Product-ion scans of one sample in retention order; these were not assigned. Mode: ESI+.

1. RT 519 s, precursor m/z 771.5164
intense (50-100%): 771.516
moderate (15-50%): 117.091,175.131,215.149,243.158,244.165,563.374,679.462,769.035,769.526

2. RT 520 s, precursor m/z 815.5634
intense (50-100%): 815.562
moderate (15-50%): 813.587
faint (0-15%): 117.090,337.108,505.344,563.363,621.407,786.544,811.595,813.081

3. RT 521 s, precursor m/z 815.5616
intense (50-100%): 815.563
moderate (15-50%): 813.592
faint (0-15%): 99.079,117.091,186.127,273.187,302.208,337.105,505.336,813.083

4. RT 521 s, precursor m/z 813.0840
intense (50-100%): 809.461,813.093
moderate (15-50%): 81.031,117.090,331.212,337.105,447.294,621.423,810.480,811.121

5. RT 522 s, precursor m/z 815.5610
intense (50-100%): 815.561
moderate (15-50%): 813.084,813.588
faint (0-15%): 117.090,175.132,215.146,273.189,447.286,505.328,805.065

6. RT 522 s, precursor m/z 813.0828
intense (50-100%): 813.084
moderate (15-50%): 117.091,175.131,563.380,621.422,805.075,809.460
faint (0-15%): 447.293,679.466,795.546

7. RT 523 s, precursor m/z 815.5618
intense (50-100%): 815.563
moderate (15-50%): 813.083,813.587
faint (0-15%): 117.090,175.133,233.173,273.189,563.379,804.570,805.077

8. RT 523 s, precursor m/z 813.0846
intense (50-100%): 813.085
moderate (15-50%): 117.090,175.133,447.293,505.338,563.376,679.460
faint (0-15%): 389.257,621.418,810.600

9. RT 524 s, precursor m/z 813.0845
intense (50-100%): 813.083
moderate (15-50%): 117.090,389.252,447.296,563.375,621.418,679.466,737.503
faint (0-15%): 186.122,505.333

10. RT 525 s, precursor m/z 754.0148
intense (50-100%): 87.044,754.019
moderate (15-50%): 203.131,733.489,751.533,752.037
faint (0-15%): 99.080,175.132,258.164,733.986

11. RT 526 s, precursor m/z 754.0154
intense (50-100%): 87.044,754.016
moderate (15-50%): 337.103,751.544,752.038
faint (0-15%): 99.078,229.142,338.110,733.472,733.996

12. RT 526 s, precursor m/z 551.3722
intense (50-100%): 551.374
faint (0-15%): 81.031,243.134,300.161,331.213,409.773,447.296,467.315,548.469,549.412

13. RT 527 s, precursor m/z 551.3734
intense (50-100%): 551.375
faint (0-15%): 99.079,186.121,247.830,267.180,273.192,295.278,296.263,548.487,549.401

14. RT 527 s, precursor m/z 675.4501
intense (50-100%): 337.105,365.134,675.453
moderate (15-50%): 672.971,673.467
faint (0-15%): 157.120,338.109,366.141,672.463,673.539

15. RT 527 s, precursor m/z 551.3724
intense (50-100%): 551.368
faint (0-15%): 81.031,100.086,215.144,228.815,244.164,298.354,390.255,549.421,549.452

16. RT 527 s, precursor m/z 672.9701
intense (50-100%): 672.971
moderate (15-50%): 157.115,264.175,337.104,357.279,669.426,669.451,669.937,670.496,670.974

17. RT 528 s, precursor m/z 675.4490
intense (50-100%): 365.135,675.446
moderate (15-50%): 337.104,673.471
faint (0-15%): 157.121,235.160,366.138,672.970

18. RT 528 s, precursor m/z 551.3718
intense (50-100%): 551.372
faint (0-15%): 81.028,117.091,186.121,247.836,298.354,337.112,338.117,389.245,549.395

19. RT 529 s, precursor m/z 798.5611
intense (50-100%): 87.044,99.080,101.095,115.075,117.091,157.121,175.136,233.174,621.416,798.566

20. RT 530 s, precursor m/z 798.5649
intense (50-100%): 87.045,777.533,795.542,798.561
moderate (15-50%): 99.080,115.075,117.091,175.132,447.293,778.041

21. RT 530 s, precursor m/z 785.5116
intense (50-100%): 785.517
moderate (15-50%): 87.042,117.091,200.123,783.039,783.542
faint (0-15%): 229.143,475.285,762.508,763.010

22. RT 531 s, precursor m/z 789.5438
intense (50-100%): 785.515,786.016,786.523
moderate (15-50%): 787.020
faint (0-15%): 87.045,175.134,229.142,233.176,785.605,787.536

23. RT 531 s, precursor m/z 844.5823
intense (50-100%): 844.584
moderate (15-50%): 842.608
faint (0-15%): 175.137,273.183,337.102,366.141,447.302,841.239,841.579,842.102

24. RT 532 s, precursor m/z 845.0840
intense (50-100%): 845.085
moderate (15-50%): 842.109,842.609,843.112
faint (0-15%): 101.095,117.090,233.174,621.419,841.234,841.586

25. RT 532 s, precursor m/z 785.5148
intense (50-100%): 785.514
moderate (15-50%): 783.039,783.535
faint (0-15%): 87.044,99.080,117.090,200.124,203.125,258.161,763.027

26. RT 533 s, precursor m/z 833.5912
intense (50-100%): 117.090,175.135,215.145,273.185
moderate (15-50%): 81.031,99.081,186.119,244.167,302.210,331.228

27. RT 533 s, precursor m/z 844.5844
intense (50-100%): 844.583
moderate (15-50%): 842.601
faint (0-15%): 117.091,505.335,563.377,621.422,679.462,737.504,841.590,842.106

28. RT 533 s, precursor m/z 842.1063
intense (50-100%): 842.108
moderate (15-50%): 117.090,233.176,505.338,795.543
faint (0-15%): 175.133,563.378,679.457,737.505,796.551

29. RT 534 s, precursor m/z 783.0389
intense (50-100%): 87.043,783.037
moderate (15-50%): 762.516,763.011,780.556
faint (0-15%): 117.091,145.084,229.142,779.518,781.530

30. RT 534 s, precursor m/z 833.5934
intense (50-100%): 117.091,175.133,186.125,215.144,233.173,244.165,273.186
moderate (15-50%): 99.080,157.124,331.229

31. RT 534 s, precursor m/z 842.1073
intense (50-100%): 842.108
moderate (15-50%): 117.091,175.133,389.255,447.290,505.337,563.378,621.418,679.461,737.502

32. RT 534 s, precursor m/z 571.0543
intense (50-100%): 571.055
faint (0-15%): 117.092,186.123,247.829,302.204,311.317,395.374,429.279,447.298,569.418

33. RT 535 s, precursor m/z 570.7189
intense (50-100%): 570.720
faint (0-15%): 81.031,117.090,283.285,284.285,311.316,312.319,389.252,447.287,567.570

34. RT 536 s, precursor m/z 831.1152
intense (50-100%): 117.091,175.133,215.144,233.175,244.166,273.187,302.208,447.295,563.377,621.416

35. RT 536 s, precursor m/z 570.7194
intense (50-100%): 570.719
faint (0-15%): 117.091,157.108,283.280,310.308,311.314,447.292,505.332,567.579,568.567

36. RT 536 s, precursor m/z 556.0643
intense (50-100%): 108.087,117.092
moderate (15-50%): 99.079,137.105,166.131,186.122,233.179,244.165,505.336,553.355

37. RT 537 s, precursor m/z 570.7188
intense (50-100%): 570.717
faint (0-15%): 81.030,175.132,186.124,283.285,310.306,337.101,447.297,563.386,567.577

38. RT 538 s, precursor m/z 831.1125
intense (50-100%): 117.091,175.133,215.144,244.164,273.187,302.208,447.293,505.336,563.379,829.561

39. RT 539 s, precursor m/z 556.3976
intense (50-100%): 117.090,137.105,166.129
moderate (15-50%): 108.087,115.075,157.121,175.133,186.125,195.801,233.173

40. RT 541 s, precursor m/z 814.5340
intense (50-100%): 814.536
moderate (15-50%): 87.044,812.054,812.555
faint (0-15%): 117.090,200.123,229.142,791.530,792.040,812.643

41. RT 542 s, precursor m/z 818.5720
intense (50-100%): 814.538,815.038,815.542
moderate (15-50%): 816.040
faint (0-15%): 81.030,87.043,117.090,175.132,792.036,816.547

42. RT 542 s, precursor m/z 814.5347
intense (50-100%): 814.536
moderate (15-50%): 812.059,812.561
faint (0-15%): 87.044,175.131,200.124,203.127,791.528,792.039,811.625

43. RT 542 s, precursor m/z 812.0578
intense (50-100%): 87.043,812.057
moderate (15-50%): 117.090,203.128,791.535,792.034,809.587
faint (0-15%): 81.029,417.237,810.084

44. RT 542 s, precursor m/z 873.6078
intense (50-100%): 873.603
moderate (15-50%): 871.128,871.626
faint (0-15%): 101.095,159.142,175.135,273.195,291.218,389.251,870.629

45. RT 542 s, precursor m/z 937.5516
intense (50-100%): 937.553
moderate (15-50%): 935.533
faint (0-15%): 751.354,807.411,808.412,879.463,880.942,881.480,934.633,935.704

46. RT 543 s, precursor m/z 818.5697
intense (50-100%): 814.536,815.039,815.539
moderate (15-50%): 816.044
faint (0-15%): 87.043,117.091,175.135,791.536,792.047,816.542

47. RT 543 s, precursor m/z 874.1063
intense (50-100%): 874.106
moderate (15-50%): 871.126,871.625,872.130
faint (0-15%): 117.092,175.132,233.173,563.379,870.612,870.648

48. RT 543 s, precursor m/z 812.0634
intense (50-100%): 87.043,812.062
moderate (15-50%): 117.092,175.132,337.103,762.507,791.531,792.037,809.599,810.080

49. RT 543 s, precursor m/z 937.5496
intense (50-100%): 937.548
moderate (15-50%): 935.534
faint (0-15%): 337.109,751.352,807.408,808.421,825.446,880.952,881.491,935.635

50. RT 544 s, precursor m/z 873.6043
intense (50-100%): 873.605
moderate (15-50%): 871.127,871.628
faint (0-15%): 117.090,175.134,273.190,447.294,563.368,621.423,737.508

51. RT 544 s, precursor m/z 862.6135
intense (50-100%): 99.080,117.090,175.134,621.421
moderate (15-50%): 157.122,244.165,273.189,302.207,563.379,679.458

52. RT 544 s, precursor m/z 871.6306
intense (50-100%): 871.628
moderate (15-50%): 117.090,175.131,447.296,505.322,563.374,621.419,679.453,737.501,870.126

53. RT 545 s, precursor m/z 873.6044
intense (50-100%): 873.605
moderate (15-50%): 871.130,871.630
faint (0-15%): 117.091,447.298,505.339,563.376,621.417,737.507,870.623

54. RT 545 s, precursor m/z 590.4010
intense (50-100%): 587.547,590.401
moderate (15-50%): 588.553
faint (0-15%): 117.090,175.133,310.313,563.378

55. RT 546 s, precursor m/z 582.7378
intense (50-100%): 81.030,117.091,175.130,215.144,247.831,273.191
moderate (15-50%): 186.124,233.178,389.253,447.293

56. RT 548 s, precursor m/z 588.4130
intense (50-100%): 81.030,117.091,157.102,244.166,247.832,267.175,306.200,389.251,505.339,563.376

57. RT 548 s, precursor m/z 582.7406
intense (50-100%): 81.032,117.090,175.133,186.122,215.147,247.831,267.178,302.206,389.254,447.292

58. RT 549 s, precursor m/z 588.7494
intense (50-100%): 81.031,117.090,186.127,215.146,247.829,248.165,273.189,447.290,505.332,563.377

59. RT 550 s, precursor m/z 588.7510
intense (50-100%): 215.142,244.165,247.830,389.250,447.294,505.343,563.371
moderate (15-50%): 117.091,186.124,286.865

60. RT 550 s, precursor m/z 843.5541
intense (50-100%): 843.557
moderate (15-50%): 87.043,841.081,841.579
faint (0-15%): 101.098,287.186,337.105,820.552,821.053,841.237

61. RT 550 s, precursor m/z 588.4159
intense (50-100%): 186.126,215.145,244.168,247.829,273.188,389.253,438.290,447.291,505.340,563.379

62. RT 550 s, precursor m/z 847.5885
intense (50-100%): 843.556,844.057,844.560
moderate (15-50%): 87.044,117.091,175.131,233.175,845.065
faint (0-15%): 99.080,845.563

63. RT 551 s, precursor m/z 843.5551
intense (50-100%): 843.559
moderate (15-50%): 87.044,841.080,841.581
faint (0-15%): 117.090,229.143,258.163,820.554,821.055,841.239

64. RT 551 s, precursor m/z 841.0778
intense (50-100%): 87.044,841.077
moderate (15-50%): 175.132,203.133,337.105,820.553,821.060,821.553,838.599
faint (0-15%): 200.125

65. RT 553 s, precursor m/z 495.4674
intense (50-100%): 495.468
faint (0-15%): 152.134,165.136,166.140,177.140,190.898,208.988,283.177,465.929,493.228

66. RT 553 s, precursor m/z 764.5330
intense (50-100%): 764.528
moderate (15-50%): 762.526,762.884,763.021
faint (0-15%): 117.091,157.121,175.133,206.139,313.199,762.187

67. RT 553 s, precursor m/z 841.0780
intense (50-100%): 87.043,841.080
moderate (15-50%): 337.106,820.562,821.056,838.596
faint (0-15%): 117.091,203.129,792.533,821.574

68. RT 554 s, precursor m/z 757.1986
intense (50-100%): 117.092
moderate (15-50%): 99.080,157.121,438.284,447.298,496.325,525.358,603.408,679.456,737.509

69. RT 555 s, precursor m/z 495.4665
intense (50-100%): 495.468
faint (0-15%): 143.954,163.109,165.138,177.130,189.030,325.143,383.350,493.451,493.538

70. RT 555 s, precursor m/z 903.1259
intense (50-100%): 903.126
moderate (15-50%): 900.147,900.644
faint (0-15%): 117.090,447.296,505.331,563.377,899.638,901.150,901.608

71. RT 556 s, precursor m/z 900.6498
intense (50-100%): 900.648
moderate (15-50%): 117.090,157.122,175.131,389.249,447.298,679.460,795.551,897.666,898.664

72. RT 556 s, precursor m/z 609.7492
intense (50-100%): 609.747
faint (0-15%): 81.030,99.078,215.144,247.830,287.191,438.292,467.321,525.356,607.529

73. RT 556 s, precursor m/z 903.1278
intense (50-100%): 903.127
moderate (15-50%): 900.147,900.650,901.622
faint (0-15%): 505.332,679.467,737.504,899.137,899.629,901.150

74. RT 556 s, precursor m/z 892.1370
intense (50-100%): 117.090,175.133
moderate (15-50%): 157.122,186.123,215.144,233.174,273.186,389.255,505.331,621.422

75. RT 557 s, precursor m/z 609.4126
intense (50-100%): 609.415
faint (0-15%): 81.032,87.042,117.091,157.103,175.138,244.164,267.177,409.259,447.292

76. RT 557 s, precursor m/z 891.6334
intense (50-100%): 117.091,175.132,215.145,244.165,273.189
moderate (15-50%): 99.080,101.096,233.175,302.208,505.334

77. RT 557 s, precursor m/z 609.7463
intense (50-100%): 609.747
faint (0-15%): 157.103,175.131,186.122,247.833,305.869,389.245,409.274,447.294,563.383

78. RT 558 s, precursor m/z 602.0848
intense (50-100%): 81.030,117.091,175.133,233.173,244.167,351.230,389.253,447.293,505.334,563.373

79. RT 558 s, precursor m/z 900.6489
intense (50-100%): 900.648
moderate (15-50%): 621.423,737.503,897.668
faint (0-15%): 117.091,175.131,505.329,563.379,679.464,795.548

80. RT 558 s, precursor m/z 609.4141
intense (50-100%): 609.414
faint (0-15%): 81.032,117.091,157.121,186.126,244.167,247.826,267.181,447.298,505.338

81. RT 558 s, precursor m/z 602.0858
intense (50-100%): 117.092,175.133,215.148,244.164,247.828,273.183,389.256,409.265,447.293,505.332

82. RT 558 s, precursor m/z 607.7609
intense (50-100%): 117.092,186.123,215.148,247.833,325.221,331.216
moderate (15-50%): 389.250,438.293,447.287,563.377

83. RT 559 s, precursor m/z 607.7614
intense (50-100%): 99.081,117.090,186.123,215.143,247.829,267.179,389.254,447.294,505.332,563.374

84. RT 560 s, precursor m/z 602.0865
intense (50-100%): 81.031,117.091,175.133,186.124,215.146,244.165,247.829,273.188,447.293
moderate (15-50%): 389.249

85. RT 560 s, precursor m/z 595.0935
intense (50-100%): 87.043,108.086,117.090,166.127,175.131,233.175
moderate (15-50%): 81.031,99.079,215.147,389.250

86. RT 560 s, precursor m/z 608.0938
intense (50-100%): 117.089,186.123,244.165,267.180,447.291,563.380
moderate (15-50%): 175.135,215.144,248.165,505.336

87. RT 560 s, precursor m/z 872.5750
intense (50-100%): 872.579
moderate (15-50%): 870.103,870.599
faint (0-15%): 87.043,115.075,117.092,692.652,710.672,849.574,850.076

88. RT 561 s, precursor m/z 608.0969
intense (50-100%): 81.031,117.091,175.133,215.142,247.830,273.184,389.252,447.293,496.337,505.332

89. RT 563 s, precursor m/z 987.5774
intense (50-100%): 902.626,903.127
moderate (15-50%): 903.626,904.131
faint (0-15%): 904.634

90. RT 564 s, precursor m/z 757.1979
intense (50-100%): 115.075,117.091,438.289,447.294,467.310,496.331,621.412,679.458,737.498
moderate (15-50%): 175.132

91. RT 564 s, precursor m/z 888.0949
intense (50-100%): 117.090,175.133,244.166,273.185,447.293,505.334,621.419,679.460,737.504,888.102

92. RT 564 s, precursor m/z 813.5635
intense (50-100%): 535.271,813.564
moderate (15-50%): 337.101,447.212,461.234,534.262,536.269,764.216,764.860,812.055

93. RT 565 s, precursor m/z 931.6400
intense (50-100%): 931.645
moderate (15-50%): 929.673
faint (0-15%): 175.132,844.587,880.629,920.670,927.674,928.160,928.683,929.171

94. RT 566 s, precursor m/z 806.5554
intense (50-100%): 806.556
moderate (15-50%): 802.609,802.877,804.573
faint (0-15%): 145.081,233.174,313.196,803.549,803.625,804.067

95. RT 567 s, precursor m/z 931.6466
intense (50-100%): 931.643
faint (0-15%): 117.092,233.176,389.252,447.302,563.382,928.157,928.653,929.167,929.675

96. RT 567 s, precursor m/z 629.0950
intense (50-100%): 629.092
faint (0-15%): 117.091,157.101,186.122,233.174,273.186,286.859,409.268,447.291,621.409

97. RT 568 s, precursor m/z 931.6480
intense (50-100%): 931.645
faint (0-15%): 447.290,505.333,621.417,679.460,737.504,928.166,928.660,929.167,929.669

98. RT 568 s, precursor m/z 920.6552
intense (50-100%): 99.080,117.091,175.132,233.173,244.167,273.190,916.621,917.126,917.622
moderate (15-50%): 505.339

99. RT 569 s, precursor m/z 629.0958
intense (50-100%): 629.096
faint (0-15%): 81.031,99.080,186.123,215.143,244.165,267.178,305.872,389.263,563.377

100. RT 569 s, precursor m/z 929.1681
intense (50-100%): 929.172
moderate (15-50%): 389.252,447.295,505.340,621.417,679.461,737.503,795.550,927.188
faint (0-15%): 115.077

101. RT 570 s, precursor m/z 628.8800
intense (50-100%): 628.882
faint (0-15%): 81.046,117.114,186.161,215.187,247.879,273.236,563.481,621.539,627.222

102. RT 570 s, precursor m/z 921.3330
intense (50-100%): 117.112,175.166,244.213,273.239,302.268,917.305
moderate (15-50%): 115.096,233.218,737.639,917.804

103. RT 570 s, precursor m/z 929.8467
intense (50-100%): 929.847
moderate (15-50%): 117.112,505.431,563.483,621.541,679.586,737.639,853.745,928.343
faint (0-15%): 447.379

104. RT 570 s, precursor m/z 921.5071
intense (50-100%): 117.135,175.199,215.228,273.292,302.321,917.475,917.980
moderate (15-50%): 101.134,233.262,737.782

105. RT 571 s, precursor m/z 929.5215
intense (50-100%): 929.520
moderate (15-50%): 117.135,389.397,447.467,505.528,563.590,621.656,679.720,737.789,795.850

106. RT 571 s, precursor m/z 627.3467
intense (50-100%): 117.135,215.227,247.923,305.989,505.528,563.590,621.656
moderate (15-50%): 81.060,286.966,438.449

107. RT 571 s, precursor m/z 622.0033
intense (50-100%): 117.136,175.199,215.228,247.925,389.400,447.464,467.485,618.979,619.615,619.633

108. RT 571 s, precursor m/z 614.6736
intense (50-100%): 108.127,117.135
moderate (15-50%): 99.117,115.120,137.159,175.197,233.261,389.401,447.466,611.625

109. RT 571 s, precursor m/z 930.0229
intense (50-100%): 930.022
moderate (15-50%): 621.654
faint (0-15%): 117.136,175.199,505.525,563.588,679.717,737.781,795.845,928.511

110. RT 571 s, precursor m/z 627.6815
intense (50-100%): 117.134,175.198,186.195,273.291,389.401,409.423,447.456,505.523,563.595,621.656

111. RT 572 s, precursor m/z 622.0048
intense (50-100%): 117.135,244.262,247.926,267.279,389.399,438.457,447.467,505.526,618.978,619.318

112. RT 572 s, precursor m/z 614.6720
intense (50-100%): 108.127,117.136,175.198,215.232
moderate (15-50%): 87.077,157.182,195.227,195.878,233.263,505.526

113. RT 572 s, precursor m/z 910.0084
intense (50-100%): 87.077,99.118,117.135,157.181,175.199,233.262
moderate (15-50%): 101.134,115.117,262.297,291.326

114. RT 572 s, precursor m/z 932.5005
intense (50-100%): 932.501
moderate (15-50%): 930.022
faint (0-15%): 563.589,621.655,679.717,737.782,795.846,929.520,930.521,930.999

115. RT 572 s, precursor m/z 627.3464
intense (50-100%): 81.061,233.261,247.925,267.277,447.462,505.523,563.592,621.658
moderate (15-50%): 215.227,305.987

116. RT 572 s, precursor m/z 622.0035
intense (50-100%): 117.135,186.195,247.923,438.458,447.465,467.489,505.527,618.983,619.604,619.647

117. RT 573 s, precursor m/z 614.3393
intense (50-100%): 108.127,117.135,137.160,166.190,175.199,233.264
moderate (15-50%): 87.077,99.117,215.233,447.464

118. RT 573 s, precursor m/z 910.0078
intense (50-100%): 115.119,117.136,175.198,233.263,262.298,291.326
moderate (15-50%): 87.076,99.117,108.127,157.181

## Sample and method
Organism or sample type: Homo sapiens
Acquired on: maXis
Material: feces
Project: Danone fermentation study
Tags: fecal, fermentation, fermented foods
